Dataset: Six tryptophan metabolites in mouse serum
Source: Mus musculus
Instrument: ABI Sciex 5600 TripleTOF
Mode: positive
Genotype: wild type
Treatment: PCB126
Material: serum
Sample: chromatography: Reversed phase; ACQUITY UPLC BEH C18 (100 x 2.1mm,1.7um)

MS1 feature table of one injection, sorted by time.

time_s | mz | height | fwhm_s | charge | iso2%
86 | 484.117 | 2.2e4 | 10 | 1 | 14
86 | 165.054 | 2.0e4 | 7 | - | -
86 | 136.075 | 1.8e4 | 7 | - | -
86 | 636.147 | 1.6e4 | 7 | - | -
86 | 290.135 | 1.5e4 | 7 | - | -
86 | 63.997 | 1.2e4 | 7 | - | -
86 | 158.117 | 1.1e4 | 7 | - | -
86 | 278.574 | 1.0e4 | 7 | 2 | -
86 | 133.031 | 9.8e3 | 7 | - | -
86 | 637.140 | 8.3e3 | 10 | - | -
86 | 137.045 | 8.3e3 | 7 | - | -
86 | 153.040 | 7.4e3 | 12 | - | -
86 | 130.086 | 7.4e3 | 12 | - | -
86 | 280.139 | 6.9e3 | 7 | - | -
86 | 667.077 | 6.9e3 | 7 | 1 | -
86 | 355.074 | 6.6e3 | 7 | - | -
86 | 298.571 | 5.4e3 | 7 | - | -
86 | 557.142 | 4.5e3 | 7 | - | -
86 | 275.568 | 4.1e3 | 7 | - | -
86 | 538.129 | 3.8e3 | 7 | - | -
86 | 130.049 | 3.6e3 | 10 | - | -
86 | 147.043 | 3.3e3 | 7 | - | -
86 | 657.124 | 3.1e3 | 7 | - | -
86 | 578.122 | 2.7e3 | 7 | - | -
86 | 123.054 | 2.6e3 | 12 | - | -
86 | 312.115 | 2.5e3 | 10 | - | -
86 | 301.151 | 2.4e3 | 10 | - | -
88 | 215.016 | 1.3e4 | 19 | - | -
88 | 755.094 | 2.7e3 | 10 | - | -
88 | 711.127 | 2.5e3 | 12 | - | -
90 | 335.978 | 4.8e3 | 12 | 1 | -
93 | 233.982 | 3.3e3 | 17 | 1 | -
98 | 559.151 | 6.6e3 | 10 | - | -
98 | 291.071 | 6.4e3 | 10 | 1 | 9
98 | 137.045 | 6.1e3 | 10 | - | -
98 | 269.089 | 2.3e3 | 10 | - | -
100 | 352.010 | 2.3e3 | 12 | - | -
102 | 101.023 | 3.8e3 | 26 | - | -
114 | 408.000 | 6.8e3 | 24 | 1 | -
114 | 290.980 | 3.0e3 | 26 | - | -
